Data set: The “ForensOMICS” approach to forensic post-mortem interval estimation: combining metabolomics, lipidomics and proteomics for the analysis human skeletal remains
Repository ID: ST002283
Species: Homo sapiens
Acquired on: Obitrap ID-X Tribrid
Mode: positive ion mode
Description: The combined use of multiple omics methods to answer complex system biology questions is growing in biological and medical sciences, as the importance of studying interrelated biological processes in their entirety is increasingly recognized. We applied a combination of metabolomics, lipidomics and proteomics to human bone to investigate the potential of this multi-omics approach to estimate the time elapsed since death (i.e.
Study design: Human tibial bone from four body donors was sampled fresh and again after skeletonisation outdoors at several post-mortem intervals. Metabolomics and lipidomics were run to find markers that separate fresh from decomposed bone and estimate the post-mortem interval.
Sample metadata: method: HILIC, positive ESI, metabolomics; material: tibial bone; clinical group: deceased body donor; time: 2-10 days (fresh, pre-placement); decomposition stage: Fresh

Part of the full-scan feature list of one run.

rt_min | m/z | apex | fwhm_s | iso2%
7.17 | 413.2135 | 7.8e4 | 5 | -
7.17 | 302.2064 | 7.3e4 | 6 | -
7.20 | 425.2134 | 2.8e5 | 5 | -
7.20 | 173.4611 | 2.5e5 | 2 | -
7.20 | 306.8909 | 1.3e5 | 10 | -
7.20 | 470.2345 | 1.3e5 | 4 | -
7.20 | 183.1121 | 1.2e5 | 5 | -
7.20 | 327.1650 | 1.1e5 | 6 | -
7.20 | 573.2969 | 1.0e5 | 4 | -
7.20 | 515.2915 | 9.3e4 | 4 | -
7.20 | 553.0185 | 9.0e4 | 6 | -
7.20 | 555.2866 | 8.5e4 | 4 | -
7.20 | 470.2705 | 8.1e4 | 3 | -
7.21 | 283.1390 | 1.3e5 | 6 | -
7.25 | 181.0250 | 9.4e4 | 5 | -
7.28 | 253.1078 | 1.6e5 | 4 | -
7.28 | 713.3116 | 1.4e5 | 5 | -
7.28 | 254.1063 | 7.6e4 | 4 | -
7.29 | 270.1074 | 2.1e5 | 7 | -
7.29 | 346.1824 | 1.4e5 | 5 | -
7.30 | 287.1339 | 9.1e4 | 11 | -
7.30 | 309.1157 | 8.6e4 | 6 | -
7.31 | 344.2032 | 7.8e4 | 3 | -
7.35 | 285.1546 | 1.4e5 | 6 | -
7.35 | 496.2501 | 1.0e5 | 7 | -
7.37 | 173.4607 | 1.7e5 | 4 | -
7.37 | 710.4460 | 9.1e4 | 5 | -
7.39 | 129.1016 | 2.9e5 | 2 | -
7.39 | 441.2080 | 2.3e5 | 4 | -
7.39 | 687.4295 | 1.9e5 | 8 | -
7.39 | 443.2237 | 1.8e5 | 5 | -
7.39 | 424.2180 | 1.8e5 | 6 | -
7.39 | 199.1433 | 1.8e5 | 3 | -
7.39 | 173.1026 | 1.7e5 | 4 | -
7.39 | 295.1752 | 1.4e5 | 4 | -
7.39 | 577.3645 | 1.2e5 | 3 | -
7.39 | 992.7415 | 1.2e5 | 6 | -
7.39 | 800.0549 | 1.1e5 | 2 | -
7.39 | 592.4171 | 9.5e4 | 2 | -
7.39 | 740.4611 | 9.4e4 | 6 | -
7.39 | 731.9576 | 9.4e4 | 12 | -
7.39 | 555.2863 | 9.1e4 | 4 | -
7.39 | 258.1438 | 8.9e4 | 4 | -
7.39 | 680.7607 | 8.4e4 | 5 | -
7.39 | 296.1229 | 8.3e4 | 4 | -
7.39 | 584.3018 | 8.3e4 | 5 | -
7.39 | 353.1810 | 8.1e4 | 8 | -
7.39 | 821.5664 | 8.0e4 | 5 | -
7.39 | 568.3978 | 7.5e4 | 3 | -
7.39 | 358.2073 | 7.4e4 | 7 | -
7.39 | 539.0477 | 7.3e4 | 8 | -
7.40 | 313.1494 | 2.0e5 | 7 | -
7.40 | 858.0976 | 1.5e5 | 5 | -
7.40 | 429.8086 | 1.4e5 | 3 | -
7.40 | 366.2016 | 1.2e5 | 3 | -
7.40 | 792.5599 | 1.2e5 | 12 | -
7.40 | 578.0762 | 9.6e4 | 5 | -
7.40 | 640.4015 | 9.4e4 | 6 | -
7.40 | 427.8131 | 3.5e5 | 3 | -
7.40 | 470.8102 | 3.5e5 | 7 | -
7.40 | 410.7869 | 2.9e5 | 2 | -
7.40 | 428.7970 | 1.6e5 | 3 | -
7.40 | 412.7825 | 1.2e5 | 3 | -
7.40 | 451.8130 | 9.3e4 | 3 | -
7.42 | 489.3130 | 9.4e4 | 5 | -
7.42 | 653.4117 | 9.1e4 | 6 | -
7.42 | 615.3436 | 8.4e4 | 5 | -
7.42 | 625.7268 | 7.8e4 | 5 | -
7.44 | 154.0969 | 3.7e5 | 5 | -
7.44 | 476.2126 | 2.0e5 | 5 | -
7.44 | 385.2439 | 1.3e5 | 4 | -
7.44 | 384.1872 | 1.1e5 | 6 | -
7.44 | 229.1650 | 1.1e5 | 5 | -
7.44 | 453.2152 | 1.0e5 | 4 | -
7.44 | 227.1493 | 9.7e4 | 3 | -
7.44 | 646.4668 | 9.7e4 | 8 | -
7.44 | 570.2861 | 9.7e4 | 6 | -
7.44 | 651.3439 | 8.6e4 | 9 | -
7.44 | 671.0897 | 8.3e4 | 4 | -
7.44 | 675.9796 | 7.9e4 | 4 | -
7.44 | 342.1762 | 7.8e4 | 5 | -
7.44 | 172.1073 | 7.4e4 | 4 | -
7.45 | 387.2597 | 1.3e5 | 4 | -
7.48 | 483.2550 | 1.5e5 | 6 | -
7.49 | 270.1915 | 2.1e5 | 4 | -
7.50 | 143.1174 | 1.5e5 | 5 | -
7.50 | 496.2505 | 1.2e5 | 5 | -
7.50 | 155.0922 | 1.0e5 | 5 | -
7.50 | 141.0653 | 9.4e4 | 5 | -
7.50 | 582.2899 | 8.8e4 | 5 | -
7.50 | 626.3236 | 7.7e4 | 5 | -
7.51 | 200.1387 | 4.0e5 | 4 | -
7.52 | 371.2034 | 9.0e4 | 6 | -
7.52 | 202.1292 | 7.7e4 | 4 | -
7.53 | 491.2232 | 9.1e4 | 6 | -
7.53 | 469.2393 | 9.0e4 | 11 | -
7.53 | 287.1340 | 8.0e4 | 5 | -
7.53 | 455.2240 | 7.7e4 | 7 | -
7.54 | 274.1500 | 2.5e5 | 6 | -
7.57 | 173.4604 | 1.7e5 | 4 | -
7.58 | 713.3119 | 4.4e5 | 4 | 11
7.58 | 354.1763 | 8.9e4 | 4 | -
7.58 | 442.2285 | 8.4e4 | 6 | -
7.59 | 285.1911 | 4.2e5 | 3 | -
7.59 | 157.1078 | 2.5e5 | 5 | -
7.59 | 196.1186 | 1.9e5 | 5 | -
7.59 | 244.1759 | 1.7e5 | 3 | -
7.59 | 194.1168 | 1.6e5 | 40 | -
7.59 | 159.1122 | 1.1e5 | 4 | -
7.59 | 198.1230 | 1.0e5 | 5 | -
7.59 | 495.2550 | 1.0e5 | 6 | -
7.59 | 749.0358 | 9.9e4 | 5 | -
7.59 | 580.3071 | 9.4e4 | 3 | -
7.59 | 563.4008 | 8.6e4 | 3 | -
7.59 | 341.1447 | 8.4e4 | 6 | -
7.62 | 164.1276 | 4.2e5 | 5 | -
7.62 | 363.2132 | 2.3e5 | 5 | -
7.62 | 140.0813 | 1.6e5 | 6 | -
7.62 | 509.3332 | 1.4e5 | 5 | -
7.63 | 112.0865 | 7.5e4 | 6 | -
7.65 | 145.1330 | 1.9e5 | 6 | -
7.65 | 703.3382 | 1.1e5 | 4 | -
7.65 | 273.1911 | 8.7e4 | 5 | -
7.65 | 216.1699 | 7.5e4 | 5 | -
7.65 | 182.1281 | 7.2e4 | 4 | -
7.66 | 336.1906 | 8.3e4 | 4 | -
7.67 | 155.0922 | 3.7e5 | 5 | -
7.67 | 248.1484 | 8.1e4 | 5 | -
7.68 | 284.1705 | 2.1e5 | 4 | -
7.70 | 367.1604 | 3.8e5 | 4 | -
7.70 | 442.2396 | 2.7e5 | 4 | -
7.70 | 129.1017 | 2.4e5 | 4 | -
7.70 | 173.4618 | 2.4e5 | 3 | -
7.70 | 296.1229 | 2.0e5 | 5 | -
7.70 | 329.2283 | 1.4e5 | 4 | -
7.70 | 295.1389 | 1.4e5 | 5 | -
7.70 | 244.1758 | 1.3e5 | 4 | -
7.70 | 270.1914 | 1.2e5 | 5 | -
7.70 | 351.1057 | 1.2e5 | 3 | -
7.70 | 498.2179 | 1.2e5 | 5 | -
7.70 | 541.2709 | 1.1e5 | 4 | -
7.70 | 412.2656 | 9.9e4 | 2 | -
7.70 | 554.2909 | 9.4e4 | 4 | -
7.73 | 572.2305 | 1.2e5 | 5 | -
7.73 | 315.2127 | 1.1e5 | 6 | -
7.73 | 595.3068 | 8.3e4 | 4 | -
7.75 | 235.1180 | 7.8e4 | 4 | -
7.76 | 173.4599 | 2.2e5 | 3 | -
7.76 | 350.1426 | 1.1e5 | 4 | -
7.76 | 638.3233 | 9.7e4 | 6 | -
7.76 | 444.2805 | 7.9e4 | 5 | -
7.76 | 214.1179 | 7.4e4 | 5 | -
7.78 | 328.1604 | 1.5e5 | 6 | -
7.78 | 171.1121 | 7.3e4 | 8 | -
7.80 | 540.2759 | 9.6e4 | 8 | -
7.81 | 285.1912 | 1.5e5 | 4 | -
7.81 | 372.2587 | 1.3e5 | 6 | -
7.81 | 328.2318 | 1.1e5 | 6 | -
7.81 | 284.2058 | 1.0e5 | 8 | -
7.81 | 370.2443 | 1.0e5 | 4 | -
7.81 | 460.3107 | 9.4e4 | 6 | -
7.81 | 345.1872 | 9.0e4 | 9 | -
7.81 | 416.2847 | 8.9e4 | 6 | -
7.81 | 393.2092 | 8.2e4 | 4 | -
7.81 | 177.1016 | 7.6e4 | 4 | -
7.82 | 118.0857 | 3.4e5 | 16 | -
7.82 | 131.1173 | 2.4e5 | 4 | -
7.82 | 608.3831 | 1.5e5 | 10 | -
7.82 | 117.1381 | 1.4e5 | 10 | -
7.82 | 668.4799 | 1.2e5 | 4 | -
7.82 | 538.2606 | 1.1e5 | 4 | -
7.82 | 548.7267 | 9.6e4 | 3 | -
7.82 | 731.9583 | 9.0e4 | 3 | -
7.82 | 911.4916 | 8.0e4 | 3 | -
7.82 | 162.1231 | 8.0e4 | 3 | -
7.84 | 288.1908 | 1.7e5 | 5 | -
7.84 | 430.2646 | 1.1e5 | 6 | -
7.84 | 383.1919 | 1.6e5 | 5 | -
7.84 | 220.1283 | 9.1e4 | 4 | -
7.84 | 425.2137 | 7.5e4 | 4 | -
7.84 | 216.1698 | 7.2e4 | 5 | -
7.86 | 143.1173 | 1.2e5 | 5 | -
7.87 | 240.1333 | 2.5e5 | 4 | -
7.87 | 258.1802 | 1.9e5 | 6 | -
7.87 | 300.1543 | 1.8e5 | 5 | -
7.87 | 230.1603 | 1.7e5 | 4 | -
7.87 | 173.4605 | 1.6e5 | 2 | -
7.87 | 611.3129 | 1.5e5 | 6 | -
7.87 | 428.2491 | 1.5e5 | 4 | -
7.87 | 358.2072 | 1.3e5 | 3 | -
7.87 | 296.1230 | 1.1e5 | 5 | -
7.87 | 271.1755 | 1.0e5 | 5 | -
7.87 | 527.3166 | 8.8e4 | 4 | -
7.89 | 230.1854 | 1.3e5 | 4 | -
7.89 | 200.1386 | 1.1e5 | 5 | -
7.90 | 484.2388 | 7.5e4 | 4 | -
7.92 | 147.0758 | 8.6e4 | 4 | -
7.94 | 551.0596 | 8.6e4 | 6 | -
7.95 | 285.0459 | 4.3e5 | 6 | -
7.95 | 283.0489 | 2.9e5 | 5 | -
7.95 | 336.0520 | 2.9e5 | 5 | -
7.95 | 287.0430 | 2.6e5 | 5 | -
7.95 | 717.0584 | 2.4e5 | 6 | 44
7.95 | 709.0702 | 2.3e5 | 5 | -
7.95 | 446.0525 | 2.2e5 | 5 | -
7.95 | 444.0555 | 2.0e5 | 4 | -
7.95 | 393.0498 | 1.9e5 | 4 | -
7.95 | 342.0434 | 1.9e5 | 5 | -
7.95 | 391.0529 | 1.6e5 | 4 | -
7.95 | 179.0399 | 1.6e5 | 4 | -
7.95 | 177.0428 | 1.6e5 | 4 | -
7.95 | 499.0555 | 1.4e5 | 5 | -
7.95 | 554.0552 | 1.4e5 | 6 | 43
7.95 | 497.0585 | 1.0e5 | 6 | -
7.95 | 874.0695 | 9.1e4 | 6 | 75
7.95 | 289.0400 | 8.8e4 | 6 | -
7.95 | 550.0612 | 8.1e4 | 4 | -
7.95 | 442.0584 | 7.6e4 | 4 | -
7.96 | 340.0464 | 4.4e5 | 4 | -
7.96 | 448.0496 | 1.6e5 | 5 | -
7.96 | 552.0582 | 1.5e5 | 6 | -
7.96 | 553.0566 | 1.3e5 | 5 | -
7.96 | 501.0525 | 1.1e5 | 5 | -
7.96 | 395.0466 | 8.7e4 | 5 | -
7.96 | 873.0712 | 8.6e4 | 5 | -
7.96 | 872.0724 | 7.7e4 | 4 | -
7.97 | 142.0969 | 8.1e4 | 6 | -
7.98 | 157.1079 | 4.0e5 | 4 | -
8.01 | 145.0966 | 4.3e5 | 7 | -
8.02 | 126.0545 | 2.2e5 | 7 | -
8.02 | 399.1982 | 9.8e4 | 4 | -
8.02 | 687.4308 | 8.8e4 | 4 | -
8.04 | 159.1123 | 3.5e5 | 4 | -
8.04 | 229.1539 | 8.4e4 | 5 | -
8.04 | 327.2007 | 8.0e4 | 7 | -
8.05 | 141.9580 | 2.1e5 | 2 | -
8.05 | 129.1018 | 1.9e5 | 5 | -
8.05 | 711.5031 | 1.4e5 | 6 | -
8.05 | 139.9874 | 1.3e5 | 4 | -
8.05 | 196.1187 | 1.1e5 | 6 | -
8.05 | 652.4096 | 9.6e4 | 6 | -
8.05 | 143.1174 | 8.7e4 | 5 | -
8.05 | 570.2868 | 8.6e4 | 4 | -
8.05 | 813.5709 | 8.2e4 | 4 | -
8.05 | 182.9845 | 8.1e4 | 4 | -
8.05 | 229.1652 | 7.8e4 | 4 | -
8.05 | 259.1756 | 7.7e4 | 4 | -
8.06 | 297.1314 | 3.0e5 | 3 | -
8.06 | 468.2805 | 8.0e4 | 3 | -
8.06 | 269.1712 | 7.6e4 | 5 | -
8.07 | 112.8953 | 1.6e5 | 6 | -
8.07 | 497.2347 | 1.5e5 | 12 | -
8.07 | 448.1583 | 1.1e5 | 5 | -
8.07 | 331.1156 | 9.2e4 | 5 | -
8.07 | 585.2876 | 9.2e4 | 12 | -
8.07 | 355.1370 | 8.4e4 | 4 | -
8.07 | 696.3655 | 7.9e4 | 4 | -
8.07 | 264.8436 | 7.9e4 | 3 | -
8.08 | 309.1313 | 1.3e5 | 4 | -
8.09 | 271.1755 | 9.7e4 | 5 | -
8.10 | 409.9200 | 1.5e5 | 5 | -
8.10 | 541.2605 | 1.1e5 | 12 | -
8.10 | 208.0129 | 1.0e5 | 4 | -
8.10 | 330.2124 | 9.3e4 | 4 | -
8.11 | 384.1873 | 1.2e5 | 5 | -
8.11 | 422.1428 | 1.1e5 | 5 | -
8.11 | 661.8026 | 7.7e4 | 5 | -
8.11 | 636.3829 | 7.2e4 | 8 | -
8.11 | 577.8415 | 7.2e4 | 5 | -
8.12 | 626.6906 | 2.1e5 | 4 | -
8.12 | 526.7558 | 2.0e5 | 6 | -
8.12 | 710.6516 | 1.9e5 | 4 | -
8.12 | 208.8833 | 1.7e5 | 5 | -
8.12 | 796.6107 | 1.5e5 | 3 | -
8.12 | 712.6499 | 1.3e5 | 4 | -
8.12 | 880.5712 | 1.3e5 | 3 | -
8.12 | 280.8175 | 1.3e5 | 7 | -
8.12 | 878.5730 | 1.1e5 | 4 | -
8.12 | 532.7007 | 1.1e5 | 5 | -
8.12 | 528.7541 | 9.3e4 | 7 | -
8.12 | 124.9222 | 8.4e4 | 6 | -
8.12 | 534.6986 | 8.4e4 | 6 | -
8.12 | 612.7150 | 7.3e4 | 5 | -
8.13 | 794.6123 | 1.9e5 | 4 | -
8.13 | 442.7951 | 1.4e5 | 6 | -
8.13 | 628.6888 | 1.3e5 | 4 | -
8.13 | 146.1049 | 1.1e5 | 5 | -
8.13 | 313.8515 | 1.0e5 | 9 | -
8.13 | 610.7168 | 1.0e5 | 6 | -
8.13 | 694.6779 | 1.0e5 | 6 | -
8.13 | 374.8082 | 9.4e4 | 4 | -
8.13 | 778.6387 | 9.3e4 | 5 | -
8.13 | 126.0658 | 9.2e4 | 5 | -
8.13 | 358.8339 | 7.9e4 | 8 | -
8.14 | 212.0790 | 8.3e4 | 5 | -
8.14 | 702.4213 | 7.6e4 | 11 | -
8.16 | 268.1050 | 1.3e5 | 5 | -
8.17 | 274.8724 | 2.2e5 | 9 | -
8.17 | 453.2088 | 1.6e5 | 12 | -
8.18 | 190.9113 | 8.0e4 | 10 | -
8.19 | 188.0700 | 2.3e5 | 5 | -
8.19 | 409.1829 | 1.6e5 | 12 | -
8.19 | 307.1157 | 8.0e4 | 4 | -
8.20 | 205.0965 | 1.5e5 | 5 | -
8.20 | 365.1569 | 1.3e5 | 12 | -
8.20 | 321.1305 | 1.2e5 | 6 | -
8.20 | 394.1845 | 1.2e5 | 5 | -
8.20 | 356.2285 | 8.6e4 | 5 | -
8.20 | 337.1627 | 8.6e4 | 4 | -
8.20 | 455.2241 | 8.1e4 | 5 | -
8.21 | 297.1314 | 2.4e5 | 3 | -
8.21 | 368.1691 | 2.4e5 | 4 | -
8.21 | 364.1971 | 1.2e5 | 6 | -
8.21 | 519.1949 | 9.6e4 | 7 | -
8.21 | 647.9308 | 7.3e4 | 6 | -
8.22 | 172.1439 | 3.1e5 | 4 | -
8.22 | 327.1055 | 9.2e4 | 4 | -
8.23 | 410.2027 | 2.5e5 | 6 | -
8.23 | 448.1584 | 1.1e5 | 4 | -
8.23 | 330.2125 | 7.3e4 | 8 | -
8.24 | 414.1977 | 8.9e4 | 5 | -
8.25 | 130.1585 | 3.6e5 | 2 | -
8.25 | 230.1603 | 2.2e5 | 5 | -
8.25 | 186.1119 | 7.3e4 | 5 | -
8.26 | 410.2504 | 7.3e4 | 5 | -
8.29 | 131.1174 | 3.9e5 | 2 | -
8.29 | 130.1585 | 3.7e5 | 2 | -
8.29 | 481.2394 | 2.2e5 | 8 | -
8.30 | 313.1973 | 2.9e5 | 5 | -
8.30 | 144.9816 | 1.9e5 | 79 | -
8.30 | 208.1049 | 1.2e5 | 5 | -
8.31 | 114.0909 | 4.3e5 | 2 | -
8.31 | 549.4143 | 2.2e5 | 12 | -
8.31 | 169.0965 | 1.7e5 | 5 | -
8.31 | 689.9915 | 1.3e5 | 12 | -
8.31 | 352.1968 | 9.8e4 | 5 | -
8.31 | 111.0912 | 9.3e4 | 30 | -
8.31 | 538.0095 | 7.8e4 | 5 | -
8.31 | 552.3503 | 7.3e4 | 10 | -
8.32 | 286.1752 | 4.4e5 | 4 | -
8.32 | 748.0331 | 2.3e5 | 10 | -
8.32 | 212.1387 | 2.3e5 | 7 | -
8.32 | 593.9418 | 2.1e5 | 10 | -
8.32 | 344.2271 | 1.7e5 | 11 | -
8.32 | 791.5576 | 1.5e5 | 5 | -
8.32 | 329.1446 | 1.3e5 | 6 | -
8.32 | 726.5220 | 1.1e5 | 5 | -
8.32 | 141.1017 | 8.4e4 | 5 | -
8.32 | 687.4300 | 8.1e4 | 11 | -
8.32 | 665.4174 | 7.6e4 | 23 | -
8.32 | 572.4304 | 7.4e4 | 3 | -
8.33 | 216.1335 | 3.3e5 | 5 | -
8.33 | 301.1973 | 1.5e5 | 5 | -
8.33 | 695.3450 | 1.2e5 | 5 | -
8.33 | 141.0766 | 1.1e5 | 4 | -
8.33 | 621.3913 | 1.0e5 | 2 | -
8.33 | 327.2005 | 9.6e4 | 13 | -
8.33 | 563.0667 | 9.0e4 | 3 | -
8.33 | 479.3086 | 8.2e4 | 3 | -
8.33 | 522.9996 | 7.8e4 | 3 | -
8.33 | 511.2497 | 7.8e4 | 6 | -
8.34 | 242.1603 | 1.9e5 | 5 | -
8.34 | 238.1154 | 1.2e5 | 5 | -
8.35 | 141.9580 | 7.3e4 | 3 | -
8.37 | 254.1602 | 1.6e5 | 4 | -
8.37 | 202.1543 | 1.1e5 | 4 | -
8.38 | 368.2287 | 1.8e5 | 4 | -
8.38 | 301.1859 | 1.7e5 | 4 | -
8.38 | 342.2125 | 1.6e5 | 4 | -
8.38 | 426.1977 | 1.6e5 | 8 | -
8.38 | 427.2652 | 1.1e5 | 7 | -
8.38 | 579.9263 | 1.1e5 | 21 | -
8.38 | 406.2188 | 1.1e5 | 5 | -
8.38 | 578.0770 | 9.9e4 | 3 | -
8.38 | 731.4567 | 9.5e4 | 5 | -
8.38 | 390.2109 | 9.4e4 | 3 | -
8.38 | 392.1537 | 9.4e4 | 2 | -
8.38 | 512.3176 | 8.3e4 | 3 | -
8.38 | 535.2494 | 8.2e4 | 6 | -
8.38 | 775.4827 | 7.6e4 | 3 | -
8.38 | 665.9195 | 7.3e4 | 6 | -
8.38 | 534.2994 | 7.3e4 | 2 | -
8.39 | 667.4767 | 2.1e5 | 5 | -
8.39 | 645.9654 | 1.4e5 | 10 | -
8.39 | 184.9848 | 1.3e5 | 6 | -
8.39 | 813.5703 | 1.3e5 | 14 | -
8.39 | 755.5291 | 1.1e5 | 10 | -
8.39 | 601.9395 | 1.0e5 | 16 | -
8.39 | 627.3079 | 1.0e5 | 4 | -
8.39 | 173.4603 | 9.5e4 | 6 | -
8.39 | 592.4168 | 8.5e4 | 4 | -
8.40 | 681.4921 | 4.4e5 | 10 | -
8.40 | 637.4663 | 4.0e5 | 11 | -
8.40 | 659.4794 | 3.8e5 | 11 | -
8.40 | 703.5054 | 3.7e5 | 10 | -
8.40 | 747.5317 | 3.3e5 | 10 | -
8.40 | 388.2537 | 3.2e5 | 11 | -
8.40 | 571.4271 | 3.1e5 | 5 | -
8.40 | 432.2793 | 3.0e5 | 13 | -
8.40 | 689.4898 | 2.9e5 | 4 | -
